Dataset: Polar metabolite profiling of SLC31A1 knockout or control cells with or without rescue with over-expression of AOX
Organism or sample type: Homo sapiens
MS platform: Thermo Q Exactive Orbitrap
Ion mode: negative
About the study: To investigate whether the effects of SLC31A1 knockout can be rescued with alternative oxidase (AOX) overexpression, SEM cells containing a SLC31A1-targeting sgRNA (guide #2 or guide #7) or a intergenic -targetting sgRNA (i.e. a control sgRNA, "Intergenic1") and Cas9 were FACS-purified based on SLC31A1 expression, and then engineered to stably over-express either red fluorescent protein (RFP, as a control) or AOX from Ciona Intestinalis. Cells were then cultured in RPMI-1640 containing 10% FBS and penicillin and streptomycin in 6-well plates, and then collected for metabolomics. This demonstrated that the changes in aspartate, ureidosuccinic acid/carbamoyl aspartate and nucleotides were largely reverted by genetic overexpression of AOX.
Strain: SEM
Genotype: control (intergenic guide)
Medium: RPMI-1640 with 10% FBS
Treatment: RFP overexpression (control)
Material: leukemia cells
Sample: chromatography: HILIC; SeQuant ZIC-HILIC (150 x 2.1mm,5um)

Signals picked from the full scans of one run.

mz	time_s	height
197.006	248	1.3e6
273.992	249	7.2e5
255.233	249	5.8e5
94.981	251	1.3e6
259.949	253	7.2e5
156.001	254	1.4e6
228.997	258	1.2e6
307.128	261	1.3e6
76.748	261	1.1e6
246.986	261	1.1e6
303.957	262	7.9e5
78.906	262	1.2e6
181.992	262	1.2e6
255.233	265	4.7e5
156.996	265	1.4e6
379.008	267	1.4e6
234.970	267	1.3e6
260.093	267	1.0e6
154.048	276	1.4e6
78.906	276	1.3e6
201.997	277	1.4e6
260.013	278	1.0e6
275.012	280	1.1e6
246.985	280	9.0e5
303.957	281	9.4e5
399.962	282	1.3e6
310.977	283	1.2e6
259.095	284	9.6e5
198.986	285	1.2e6
292.965	285	9.5e5
138.002	286	1.3e6
153.946	288	1.3e6
261.227	289	8.6e5
259.949	292	8.6e5
176.984	292	1.4e6
229.000	295	1.4e6
273.992	302	7.9e5
310.977	304	1.4e6
307.128	307	1.3e6
78.906	307	1.1e6
88.107	308	1.3e6
244.008	311	8.5e5
230.995	313	1.1e6
201.996	314	1.1e6
108.004	316	1.1e6
306.840	317	5.3e5
147.015	317	7.6e5
146.007	317	5.7e5
153.945	319	7.1e5
244.007	319	4.8e5
618.958	320	6.2e5
126.968	320	1.1e6
156.001	322	9.6e5
243.985	322	8.5e5
416.947	322	6.3e5
201.002	322	5.7e5
78.906	322	5.0e5
302.015	323	3.3e5
217.021	323	9.0e5
234.970	323	6.4e5
235.978	323	4.0e5
261.062	324	6.6e5
594.978	324	5.8e5
179.996	326	1.1e6
168.046	326	7.1e5
138.980	326	6.6e5
259.970	327	8.3e5
273.006	327	7.6e5
175.025	327	7.1e5
189.979	327	5.5e5
228.951	329	9.0e5
246.023	329	5.7e5
286.920	329	3.4e5
212.018	330	7.2e5
122.007	330	5.0e5
156.001	332	7.6e5
338.958	332	6.3e5
302.015	332	4.9e5
306.842	332	4.7e5
396.175	332	3.4e5
292.965	333	1.1e6
111.994	333	8.2e5
122.025	333	5.9e5
760.972	333	5.0e5
618.959	333	4.4e5
277.990	335	1.4e6
170.020	335	8.1e5
159.030	335	7.8e5
108.003	336	6.3e5
262.983	336	6.1e5
261.974	338	1.1e6
154.995	338	8.6e5
87.996	338	8.3e5
202.987	338	6.8e5
178.987	338	4.7e5
307.004	339	1.1e6
759.974	339	8.7e5
795.941	339	5.9e5
141.019	341	1.4e6
175.025	341	8.6e5
